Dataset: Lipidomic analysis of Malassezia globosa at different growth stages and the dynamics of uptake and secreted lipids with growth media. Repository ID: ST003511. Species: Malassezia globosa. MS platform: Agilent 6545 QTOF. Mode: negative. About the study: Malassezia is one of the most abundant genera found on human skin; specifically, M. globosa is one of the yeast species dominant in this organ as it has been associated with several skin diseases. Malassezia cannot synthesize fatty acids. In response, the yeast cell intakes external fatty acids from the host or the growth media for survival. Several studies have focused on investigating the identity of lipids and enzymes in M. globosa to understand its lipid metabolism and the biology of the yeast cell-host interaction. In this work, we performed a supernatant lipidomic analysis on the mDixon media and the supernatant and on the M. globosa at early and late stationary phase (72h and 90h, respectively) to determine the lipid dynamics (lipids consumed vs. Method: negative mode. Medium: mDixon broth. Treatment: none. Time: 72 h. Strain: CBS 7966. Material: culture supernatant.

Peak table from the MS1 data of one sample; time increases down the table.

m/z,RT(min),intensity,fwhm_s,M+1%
219.049,17.63,1.8e3,11,-
112.007,17.63,1.6e3,2,-
490.320,17.63,1.2e3,29,-
458.318,17.63,9.2e2,10,-
239.060,17.63,1.6e3,8,-
234.026,17.63,1.3e3,6,-
1392.318,17.63,1.0e3,5,53
313.079,17.64,1.5e3,6,-
249.022,17.64,1.6e3,11,-
503.321,17.64,1.3e3,7,-
218.053,17.65,9.9e2,4,-
428.309,17.65,9.6e2,7,-
490.311,17.65,9.5e2,4,-
165.041,17.65,2.0e3,7,-
207.010,17.65,1.7e3,4,-
231.013,17.65,9.4e2,11,-
160.009,17.67,1.1e3,4,-
637.591,17.67,1.0e3,8,-
201.022,17.68,1.4e3,3,-
102.005,17.69,1.0e3,14,-
116.929,17.70,1.4e3,11,-
501.307,17.70,1.1e3,6,-
326.189,17.72,9.8e2,10,-
158.976,17.73,1.1e3,2,-
543.319,17.73,1.0e3,6,-
1176.783,17.73,1.0e3,15,-
175.020,17.74,9.1e2,3,-
730.621,17.75,1.4e3,10,-
713.624,17.75,1.1e3,6,68
248.972,17.76,1.5e3,15,-
156.014,17.77,2.1e3,3,-
232.013,17.77,1.6e3,8,-
445.319,17.77,1.4e3,6,-
163.003,17.77,1.3e3,3,-
1027.868,17.77,1.1e3,5,-
142.924,17.78,1.2e3,2,-
189.022,17.78,1.0e3,15,-
340.204,17.78,1.1e3,5,-
1175.779,17.78,1.0e3,23,-
607.459,17.78,9.1e2,21,-
747.617,17.79,1.1e3,10,-
415.321,17.80,1.4e3,13,-
219.010,17.83,9.5e2,12,-
148.008,17.83,1.3e3,3,-
201.022,17.85,1.1e3,10,-
107.025,17.85,9.3e2,3,-
262.038,17.85,9.2e2,14,-
461.330,17.86,1.3e3,10,39
501.307,17.87,1.3e3,15,-
162.007,17.90,1.0e3,2,-
246.026,17.91,1.2e3,4,-
518.321,17.91,9.5e2,10,-
532.320,17.92,1.4e3,5,-
134.895,17.92,1.1e3,11,-
161.004,17.93,9.7e2,20,-
223.029,17.94,2.0e3,4,-
1273.256,17.94,1.6e3,5,65
593.131,17.94,1.1e3,8,-
955.970,17.95,1.9e3,5,-
1271.256,17.96,1.0e3,5,114
219.028,17.98,1.4e3,6,-
239.060,17.98,1.5e3,4,-
1271.261,17.98,9.4e2,3,-
193.012,17.99,9.1e2,4,-
297.153,18.01,9.7e2,5,-
565.380,18.01,8.9e2,8,-
665.554,18.02,1.3e3,5,-
190.019,18.03,1.9e3,2,-
206.014,18.03,1.0e3,12,-
278.032,18.03,9.5e2,4,-
139.007,18.05,1.6e3,6,-
216.016,18.05,1.2e3,2,-
1255.317,18.06,9.0e2,4,82
219.030,18.07,1.6e3,2,-
133.009,18.08,2.2e3,10,-
490.313,18.08,1.4e3,4,-
218.053,18.09,9.8e2,9,-
276.019,18.09,9.2e2,2,-
177.017,18.09,9.2e2,13,-
123.902,18.10,1.1e3,3,-
220.027,18.10,9.1e2,17,-
559.329,18.10,1.7e3,10,-
132.868,18.10,1.5e3,8,-
128.998,18.10,1.2e3,9,-
162.007,18.10,1.2e3,7,-
501.323,18.11,1.1e3,17,-
429.285,18.11,8.9e2,14,-
102.005,18.11,1.1e3,2,-
216.017,18.11,9.3e2,5,-
176.020,18.12,1.2e3,4,-
783.547,18.13,1.4e3,5,-
128.001,18.13,1.3e3,3,-
205.051,18.13,1.0e3,5,-
109.041,18.14,9.9e2,6,-
461.331,18.14,1.2e3,6,-
119.025,18.14,1.0e3,12,-
684.549,18.15,1.1e3,4,-
757.540,18.15,1.0e3,5,-
443.319,18.15,1.0e3,6,-
784.547,18.15,1.0e3,6,-
1175.777,18.15,9.3e2,5,-
713.624,18.15,8.9e2,11,-
782.549,18.16,9.2e2,6,-
134.865,18.17,1.5e3,4,-
518.321,18.17,9.1e2,9,-
263.034,18.17,9.1e2,3,-
175.021,18.18,1.5e3,3,-
128.999,18.19,1.2e3,15,-
309.174,18.19,9.9e2,2,-
458.318,18.19,9.1e2,17,-
501.307,18.20,1.1e3,11,-
505.318,18.21,9.7e2,4,-
982.990,18.22,1.6e3,7,-
162.007,18.23,8.9e2,6,-
309.175,18.23,9.2e2,2,-
132.013,18.24,1.5e3,9,-
461.331,18.24,1.2e3,15,-
231.014,18.24,9.7e2,9,-
255.233,18.24,9.1e2,3,-
178.999,18.24,9.1e2,3,-
170.833,18.26,1.3e3,2,-
112.007,18.26,1.5e3,6,-
246.027,18.26,1.1e3,4,-
102.005,18.26,1.0e3,2,-
161.004,18.26,9.4e2,16,-
160.008,18.28,1.1e3,10,-
1012.877,18.29,2.0e3,6,43
462.313,18.29,1.7e3,5,-
104.001,18.29,1.7e3,3,-
249.022,18.32,1.5e3,3,-
145.049,18.32,1.3e3,5,-
413.309,18.32,1.0e3,7,-
416.323,18.32,9.2e2,5,-
501.316,18.32,9.1e2,2,-
529.324,18.33,9.9e2,24,-
247.025,18.33,9.0e2,6,-
168.836,18.34,1.4e3,3,-
218.053,18.36,1.0e3,2,-
176.020,18.36,9.2e2,7,-
104.997,18.36,2.1e3,19,-
501.321,18.37,1.4e3,6,-
982.990,18.38,1.4e3,32,-
173.010,18.38,1.4e3,2,-
559.329,18.38,1.3e3,13,-
247.023,18.38,1.1e3,3,-
148.008,18.38,1.0e3,16,-
189.022,18.38,1.0e3,10,-
246.065,18.38,9.5e2,4,-
326.189,18.39,1.0e3,7,-
248.969,18.39,9.6e2,3,-
162.892,18.39,9.3e2,10,-
182.989,18.39,8.9e2,21,-
149.004,18.40,1.6e3,4,-
147.064,18.40,1.1e3,3,-
129.021,18.40,2.2e3,2,-
500.327,18.41,1.2e3,2,-
501.304,18.41,9.5e2,2,-
192.015,18.42,1.0e3,10,-
235.023,18.43,1.2e3,5,-
113.003,18.44,2.1e3,17,-
129.004,18.44,1.0e3,3,-
458.319,18.44,9.7e2,11,-
415.323,18.44,1.7e3,6,-
560.329,18.45,9.6e2,14,-
218.928,18.45,1.9e3,8,-
240.061,18.45,1.1e3,7,-
154.984,18.46,1.1e3,8,-
193.011,18.46,1.0e3,4,-
165.041,18.47,2.3e3,7,-
247.026,18.47,1.0e3,4,-
201.022,18.48,1.8e3,3,-
1465.336,18.48,1.3e3,5,-
313.079,18.49,1.6e3,7,-
146.012,18.49,1.7e3,2,-
429.285,18.49,1.2e3,7,-
173.008,18.49,1.1e3,8,-
1463.338,18.49,1.0e3,5,129
116.928,18.50,1.6e3,3,-
219.049,18.51,1.5e3,9,-
134.865,18.51,1.4e3,17,-
219.029,18.51,1.2e3,3,-
247.062,18.52,1.1e3,19,-
172.830,18.52,9.5e2,3,-
502.324,18.53,1.1e3,8,-
501.310,18.54,1.0e3,7,-
443.322,18.54,9.9e2,10,-
149.005,18.54,1.2e3,7,-
340.204,18.54,1.0e3,9,-
513.329,18.55,1.6e3,7,-
461.333,18.55,8.9e2,3,-
335.013,18.56,1.4e3,18,-
175.874,18.56,1.2e3,5,-
248.971,18.56,1.7e3,10,-
490.317,18.56,9.8e2,13,-
533.314,18.56,8.9e2,7,-
247.025,18.57,1.0e3,5,-
557.370,18.58,1.0e3,7,-
221.024,18.60,9.2e2,7,-
129.001,18.60,1.4e3,6,-
472.314,18.60,1.2e3,13,-
206.015,18.61,1.2e3,4,-
458.318,18.61,9.9e2,4,-
529.323,18.62,1.2e3,7,-
257.937,18.62,1.1e3,7,-
246.027,18.65,1.1e3,3,-
428.307,18.66,1.1e3,8,-
460.335,18.66,9.7e2,7,-
177.002,18.67,1.4e3,4,-
177.017,18.67,1.1e3,6,-
173.010,18.67,9.2e2,7,-
503.319,18.68,9.3e2,2,-
220.028,18.68,9.1e2,2,-
805.986,18.69,1.1e3,19,-
501.307,18.69,1.3e3,3,-
461.332,18.69,9.5e2,3,-
201.022,18.70,1.2e3,12,-
255.234,18.70,1.1e3,7,-
189.023,18.70,1.0e3,2,-
177.018,18.70,9.2e2,3,-
102.005,18.71,1.3e3,3,-
118.996,18.72,1.2e3,3,-
955.971,18.73,1.5e3,4,-
490.325,18.73,9.7e2,2,-
825.629,18.74,1.0e3,13,-
453.291,18.74,9.3e2,11,-
118.899,18.75,9.0e2,6,-
326.188,18.76,1.4e3,5,-
187.003,18.77,2.3e3,6,-
415.312,18.78,1.4e3,4,-
756.628,18.78,9.0e2,9,-
156.014,18.79,1.8e3,10,-
543.315,18.79,1.1e3,3,-
1375.323,18.79,1.0e3,5,105
713.623,18.79,9.9e2,12,-
232.012,18.80,1.9e3,6,-
725.644,18.80,1.1e3,2,-
730.621,18.81,1.4e3,16,45
186.007,18.81,1.5e3,8,-
1377.322,18.82,1.1e3,4,-
1175.778,18.82,1.2e3,31,-
1027.867,18.83,1.1e3,8,-
218.052,18.85,9.0e2,5,-
1345.274,18.86,1.7e3,6,95
297.048,18.87,1.1e3,6,-
1232.279,18.87,9.5e2,4,74
490.318,18.89,1.0e3,4,-
1348.272,18.89,9.5e2,8,-
709.649,18.89,8.9e2,11,-
116.026,18.90,1.1e3,4,-
500.311,18.92,9.5e2,4,-
216.015,18.92,9.4e2,24,-
162.007,18.92,9.0e2,15,-
560.330,18.94,8.9e2,15,-
219.049,18.94,1.5e3,4,-
247.024,18.95,9.8e2,6,-
177.017,18.96,8.9e2,10,-
513.331,18.96,1.3e3,2,-
501.308,18.96,9.1e2,9,-
248.025,18.96,9.1e2,8,-
168.836,18.97,9.8e2,5,-
249.023,18.98,1.1e3,2,-
205.052,18.98,9.4e2,3,-
340.204,18.98,1.0e3,6,-
116.025,19.00,1.1e3,5,-
233.030,19.00,9.7e2,3,-
490.315,19.00,9.8e2,12,-
132.013,19.01,2.1e3,2,-
132.868,19.03,1.5e3,6,-
123.901,19.03,9.1e2,4,-
149.004,19.03,1.3e3,6,-
217.013,19.04,1.2e3,3,-
139.007,19.05,1.5e3,2,-
249.022,19.07,1.2e3,6,-
172.010,19.07,9.8e2,4,-
461.331,19.08,1.2e3,12,-
501.320,19.08,9.2e2,4,-
593.131,19.10,1.1e3,8,-
428.307,19.12,1.1e3,4,-
335.013,19.14,1.3e3,3,-
206.014,19.15,1.1e3,4,-
680.623,19.15,1.3e3,4,-
503.322,19.15,9.5e2,19,-
148.008,19.18,1.1e3,16,-
1310.124,19.18,1.0e3,7,101
116.921,19.20,1.1e3,4,-
173.009,19.21,1.1e3,9,-
559.333,19.21,1.0e3,2,-
501.317,19.21,9.1e2,4,-
162.007,19.21,1.4e3,2,-
246.065,19.22,9.3e2,16,-
165.041,19.24,2.1e3,6,-
1537.362,19.24,9.6e2,4,90
205.052,19.24,9.5e2,7,-
133.009,19.25,2.1e3,8,-
174.024,19.25,9.5e2,21,-
502.323,19.25,1.1e3,4,-
313.079,19.26,1.7e3,6,-
429.286,19.26,1.2e3,3,-
501.308,19.26,1.0e3,5,-
249.022,19.26,8.9e2,19,-
149.006,19.27,1.1e3,9,-
297.047,19.27,9.4e2,1,-
157.014,19.27,2.1e3,29,-
475.308,19.28,9.1e2,13,-
533.320,19.29,9.1e2,9,-
128.001,19.30,1.5e3,8,-
461.330,19.30,1.3e3,8,-
246.026,19.30,1.0e3,20,-
118.000,19.30,9.5e2,7,-
163.004,19.31,1.6e3,7,-
248.971,19.31,1.5e3,33,-
142.925,19.32,1.2e3,5,-
216.016,19.34,9.3e2,17,-
490.318,19.36,9.8e2,17,-
248.024,19.38,1.3e3,4,-
104.001,19.38,1.1e3,11,-
460.315,19.40,2.1e3,19,-
453.288,19.40,9.1e2,3,-
219.028,19.41,1.5e3,5,-
207.011,19.41,1.4e3,4,-
247.062,19.41,1.1e3,2,-
147.009,19.41,2.0e3,46,-
175.874,19.41,1.4e3,2,-
234.026,19.41,1.2e3,5,-
503.322,19.41,1.0e3,7,-
174.007,19.42,2.0e3,18,-
102.005,19.42,1.6e3,5,-
218.929,19.43,1.7e3,33,-
145.049,19.43,1.5e3,4,-
217.013,19.43,1.1e3,3,-
134.865,19.45,1.7e3,5,-
559.328,19.46,1.7e3,24,-
458.317,19.46,9.7e2,38,-
219.050,19.46,1.7e3,3,-
172.831,19.47,9.3e2,18,-
146.012,19.48,1.7e3,9,-
190.019,19.48,1.6e3,3,-
532.319,19.48,1.6e3,7,-
265.149,19.50,1.6e3,2,-
532.326,19.50,1.0e3,3,-
517.322,19.51,1.7e3,43,-
118.996,19.51,1.3e3,3,-
170.833,19.51,1.2e3,6,-
173.007,19.51,1.1e3,8,-
154.985,19.52,9.6e2,9,-
284.268,19.52,9.0e2,13,-
811.579,19.52,9.0e2,5,64
182.988,19.54,9.3e2,5,-
462.314,19.55,1.2e3,21,-
472.315,19.56,1.4e3,6,-
104.997,19.57,1.7e3,12,-
501.307,19.57,1.1e3,14,-
232.013,19.58,1.6e3,2,-
149.005,19.59,1.1e3,20,-
297.049,19.59,9.6e2,5,-
129.021,19.59,1.7e3,4,-
186.956,19.59,1.1e3,4,-
501.324,19.60,9.3e2,15,-
148.008,19.61,9.2e2,6,-
429.304,19.62,1.6e3,41,-
175.022,19.62,9.8e2,11,-
428.306,19.63,1.1e3,4,-
459.315,19.63,1.5e3,8,-
416.325,19.63,1.5e3,10,-
218.032,19.64,1.3e3,2,-
189.022,19.66,9.5e2,7,-
105.017,19.66,1.2e3,4,-
156.013,19.67,1.0e3,3,-
1036.992,19.68,9.1e2,2,-
134.894,19.69,1.3e3,7,-
1308.298,19.69,9.2e2,6,-
1420.294,19.71,2.2e3,5,104
204.996,19.71,1.6e3,9,-
297.048,19.71,1.2e3,7,-
219.049,19.71,2.0e3,3,-
255.234,19.71,1.1e3,3,-
1305.297,19.72,9.1e2,8,115
1419.294,19.72,1.8e3,6,-
447.314,19.72,9.3e2,13,-
542.320,19.73,9.3e2,11,-
290.056,19.73,9.2e2,6,-
232.013,19.73,1.6e3,7,-
543.318,19.73,1.1e3,9,-
185.010,19.73,9.1e2,2,-
204.000,19.73,8.9e2,7,-
187.004,19.74,2.3e3,6,-
186.007,19.74,2.1e3,5,-
233.009,19.75,2.1e3,9,-
443.351,19.76,1.8e3,11,-
149.005,19.77,9.4e2,6,-
248.971,19.78,1.4e3,11,-
294.183,19.79,9.4e2,9,-
694.637,19.82,1.3e3,5,-
190.019,19.84,1.5e3,8,-
416.326,19.84,1.4e3,4,-
713.622,19.85,1.0e3,2,-
217.035,19.86,1.0e3,1,-
142.925,19.86,9.0e2,5,-
157.012,19.88,1.3e3,8,-
128.998,19.88,1.3e3,7,-
